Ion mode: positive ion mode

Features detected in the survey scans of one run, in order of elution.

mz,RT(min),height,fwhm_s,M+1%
363.182,7.85,1.0e4,3,23
600.400,7.85,3.0e3,4,-
719.582,7.85,2.3e3,6,-
345.209,7.86,2.5e3,4,-
165.990,7.87,7.4e3,74,-
457.350,7.87,5.8e3,3,34
100.957,7.87,4.8e3,31,-
452.396,7.87,3.0e3,3,-
69.994,7.87,2.6e3,24,-
435.368,7.87,2.3e3,3,-
371.100,7.87,7.1e3,3,33
355.070,7.87,6.0e3,3,32
387.302,7.87,4.7e3,2,25
555.319,7.87,2.4e3,3,-
575.104,7.88,2.8e3,3,48
559.385,7.88,2.2e3,41,-
167.989,7.88,3.4e3,11,-
391.341,7.88,2.8e3,3,-
271.158,7.88,2.2e3,4,-
111.020,7.89,4.7e3,27,-
305.158,7.89,2.9e3,14,-
369.295,7.89,2.5e3,3,-
91.505,7.89,1.1e4,32,-
99.513,7.89,9.0e3,30,-
730.536,7.89,2.9e3,4,-
143.959,7.90,8.1e3,29,-
236.073,7.90,3.7e3,8,-
343.286,7.90,7.0e3,17,-
709.493,7.90,4.0e3,66,-
145.954,7.90,3.8e3,28,-
220.023,7.90,3.4e3,5,-
98.961,7.91,1.3e4,32,-
494.317,7.91,6.4e3,43,-
516.388,7.91,4.8e3,14,-
91.008,7.91,2.5e3,30,-
384.308,7.92,3.9e3,22,-
100.510,7.92,4.1e3,26,-
813.683,7.92,3.0e3,41,-
140.997,7.93,1.2e4,114,-
167.986,7.93,3.1e3,8,-
361.234,7.94,1.3e4,62,-
217.107,7.94,7.0e3,10,-
794.589,7.94,3.1e3,4,-
230.141,7.94,2.6e3,16,-
428.335,7.94,8.6e3,21,27
142.988,7.94,5.3e3,30,-
328.319,7.94,2.6e3,3,-
184.986,7.95,1.5e4,30,-
825.479,7.95,3.7e3,25,-
604.438,7.95,3.4e3,15,-
613.481,7.95,2.4e3,24,-
229.139,7.95,5.9e3,4,-
452.519,7.95,5.5e3,3,31
236.070,7.96,3.6e3,5,-
472.362,7.96,7.4e3,22,-
826.484,7.96,2.5e3,35,-
245.099,7.96,2.2e3,18,-
186.981,7.97,5.4e3,31,-
165.112,7.98,3.0e3,30,-
271.151,7.98,2.2e3,3,-
229.142,7.98,5.9e3,10,-
538.336,7.99,8.0e3,5,-
218.151,7.99,2.6e3,2,-
258.133,7.99,2.4e3,2,-
473.369,7.99,2.2e3,3,-
536.408,7.99,2.2e3,6,-
280.095,8.00,4.0e3,5,-
190.107,8.00,2.5e3,13,-
382.318,8.01,3.0e3,13,-
333.277,8.01,8.5e3,3,21
247.167,8.01,3.9e3,27,-
496.376,8.01,2.3e3,3,-
667.560,8.01,2.3e3,2,51
520.376,8.02,1.3e4,4,28
184.073,8.02,1.1e4,57,-
741.532,8.02,7.2e3,35,-
706.537,8.02,6.3e3,49,-
377.241,8.02,5.7e3,3,-
389.197,8.02,5.2e3,3,-
542.357,8.02,5.0e3,4,33
824.553,8.02,4.0e3,33,-
882.491,8.02,3.8e3,37,70
284.910,8.02,2.6e3,3,-
422.303,8.02,5.9e3,6,-
229.139,8.02,5.8e3,6,-
770.607,8.02,3.0e3,43,-
360.323,8.02,2.8e3,6,-
669.424,8.03,4.9e3,3,-
321.315,8.03,2.3e3,6,-
498.487,8.03,1.2e4,3,32
591.380,8.03,3.1e3,3,40
734.564,8.04,3.2e3,28,-
167.991,8.04,2.8e3,2,-
229.142,8.04,6.0e3,3,-
560.412,8.04,5.6e3,14,41
774.608,8.06,2.5e3,35,-
466.535,8.07,7.0e3,3,39
282.281,8.07,2.6e3,8,-
746.594,8.07,5.7e3,54,39
730.537,8.07,4.7e3,11,-
677.548,8.07,2.5e3,11,-
271.158,8.07,2.3e3,10,-
785.583,8.08,1.0e4,43,-
742.533,8.08,6.4e3,33,-
760.867,8.08,4.9e3,18,-
865.525,8.08,4.6e3,26,57
867.541,8.08,1.6e4,33,42
564.438,8.08,4.3e3,4,29
893.557,8.08,4.0e3,37,-
889.527,8.08,3.4e3,25,-
586.425,8.08,2.5e3,4,-
473.263,8.09,3.0e3,13,-
767.566,8.09,2.3e3,5,-
395.220,8.09,1.5e4,3,19
713.444,8.09,4.1e3,37,-
820.523,8.09,3.7e3,23,-
625.390,8.10,1.5e4,31,-
798.538,8.10,1.2e4,34,34
461.293,8.10,2.7e3,7,-
670.420,8.10,3.2e3,16,25
236.073,8.11,4.7e3,5,-
437.188,8.11,3.2e3,2,-
796.622,8.11,2.2e3,6,-
167.991,8.12,2.3e3,18,-
236.070,8.12,4.9e3,15,-
195.156,8.12,2.2e3,59,-
550.423,8.12,2.2e3,12,-
546.392,8.13,4.5e3,4,28
282.277,8.13,2.2e3,4,-
339.287,8.14,3.8e3,3,-
822.526,8.14,3.7e3,13,38
872.533,8.14,3.4e3,6,36
258.133,8.14,2.4e3,6,-
764.542,8.14,2.4e3,7,-
782.850,8.14,1.5e4,7,-
832.580,8.14,1.4e4,26,39
778.535,8.14,1.3e4,13,41
768.578,8.14,1.0e4,15,28
766.569,8.14,1.0e4,8,30
339.183,8.14,6.1e3,3,-
740.551,8.14,5.3e3,8,-
626.394,8.14,4.6e3,24,24
816.585,8.14,4.0e3,10,31
790.558,8.14,3.5e3,27,-
854.561,8.14,3.4e3,19,48
792.585,8.14,3.0e3,10,-
725.830,8.14,2.9e3,6,-
380.208,8.15,9.2e3,3,24
752.520,8.15,8.2e3,33,38
450.291,8.15,6.9e3,85,-
834.595,8.15,6.2e3,24,-
301.075,8.15,6.0e3,45,-
666.478,8.15,5.8e3,44,57
796.517,8.15,5.0e3,35,-
848.539,8.15,4.5e3,8,41
876.569,8.15,4.1e3,8,51
793.546,8.15,3.4e3,8,-
437.194,8.15,3.3e3,27,-
835.663,8.15,3.2e3,38,-
770.500,8.15,2.6e3,5,59
341.180,8.15,2.4e3,3,-
378.210,8.15,2.3e3,4,-
461.298,8.15,2.3e3,4,-
728.521,8.15,9.0e3,14,31
723.535,8.15,8.7e3,5,68
265.253,8.15,7.4e3,3,21
794.595,8.15,4.7e3,17,-
836.610,8.15,3.4e3,37,43
158.154,8.15,2.8e3,102,-
421.228,8.15,2.3e3,2,-
220.023,8.16,4.0e3,11,-
599.501,8.16,3.9e3,15,-
865.518,8.16,3.3e3,1,-
598.488,8.16,2.2e3,3,-
199.188,8.17,7.4e3,143,-
480.548,8.17,3.0e3,4,39
554.462,8.17,2.6e3,4,-
229.139,8.18,5.3e3,3,-
111.019,8.18,3.1e3,3,-
354.285,8.18,6.7e3,72,-
701.557,8.18,6.3e3,11,46
681.581,8.18,4.6e3,3,-
865.524,8.18,3.4e3,10,-
730.535,8.19,4.2e3,14,-
763.603,8.19,2.4e3,53,-
590.454,8.20,3.6e3,5,-
651.564,8.20,5.0e3,3,42
639.499,8.21,5.4e3,3,39
770.500,8.21,2.5e3,18,-
734.559,8.21,2.2e3,3,-
639.492,8.21,5.2e3,13,41
218.151,8.21,2.8e3,19,-
421.235,8.22,2.4e3,29,-
719.626,8.23,1.0e4,3,47
383.203,8.23,7.3e3,28,-
579.427,8.23,2.2e3,2,50
194.153,8.23,1.6e4,128,-
496.375,8.23,3.8e3,3,-
230.141,8.23,2.8e3,12,-
199.037,8.23,2.7e3,3,-
